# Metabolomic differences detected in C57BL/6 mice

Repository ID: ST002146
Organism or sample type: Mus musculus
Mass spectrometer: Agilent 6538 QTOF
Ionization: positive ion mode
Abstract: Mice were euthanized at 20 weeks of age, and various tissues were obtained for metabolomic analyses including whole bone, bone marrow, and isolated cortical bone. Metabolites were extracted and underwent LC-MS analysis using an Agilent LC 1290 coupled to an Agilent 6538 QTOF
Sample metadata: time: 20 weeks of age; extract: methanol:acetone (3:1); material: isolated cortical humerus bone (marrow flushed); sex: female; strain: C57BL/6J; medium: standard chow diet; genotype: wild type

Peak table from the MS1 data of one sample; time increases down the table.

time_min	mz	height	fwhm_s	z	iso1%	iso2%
4.50	210.043	4.5e3	10	-	-	-
4.50	343.983	4.0e3	5	-	-	-
4.50	265.031	3.0e3	8	-	-	-
4.50	304.171	2.7e3	11	-	-	-
4.50	262.163	2.7e3	14	-	-	-
4.50	330.186	2.3e3	8	-	-	-
4.50	468.800	2.0e3	15	-	-	-
4.50	210.194	1.7e3	22	-	-	-
4.50	227.158	1.3e3	14	-	-	-
4.53	128.140	6.6e3	49	-	-	-
4.53	242.012	5.7e3	11	-	-	-
4.53	264.839	5.2e3	11	-	-	-
4.53	178.020	3.7e3	5	-	-	-
4.53	119.048	3.2e3	5	-	-	-
4.53	257.990	2.5e3	7	-	-	-
4.53	732.927	1.8e3	8	-	-	-
4.53	254.244	1.4e3	57	-	-	-
4.55	681.904	3.7e3	7	-	-	-
4.55	693.871	2.5e3	8	-	-	-
4.55	116.887	2.4e3	14	-	-	-
4.55	149.991	2.3e3	5	-	-	-
4.55	907.438	1.6e3	8	-	-	-
4.57	126.019	5.0e3	26	-	-	-
4.57	139.910	4.8e3	27	-	-	-
4.57	465.215	2.9e3	8	-	-	-
4.57	724.937	1.6e3	7	-	-	-
4.57	457.729	1.6e3	7	-	-	-
4.59	676.393	7.9e3	8	2	58	-
4.59	400.174	4.6e3	8	2	38	-
4.59	714.376	2.7e3	15	-	-	-
4.59	187.955	2.6e3	11	-	-	-
4.59	538.261	1.9e3	7	-	-	-
4.59	832.501	1.8e3	12	-	-	-
4.59	238.836	1.2e3	5	-	-	-
4.62	214.136	5.2e3	7	-	-	-
4.62	775.541	2.9e3	7	-	-	-
4.62	679.916	2.7e3	10	-	-	-
4.62	673.917	2.7e3	8	-	-	-
4.62	813.505	2.6e3	10	-	-	-
4.62	802.472	2.5e3	7	-	-	-
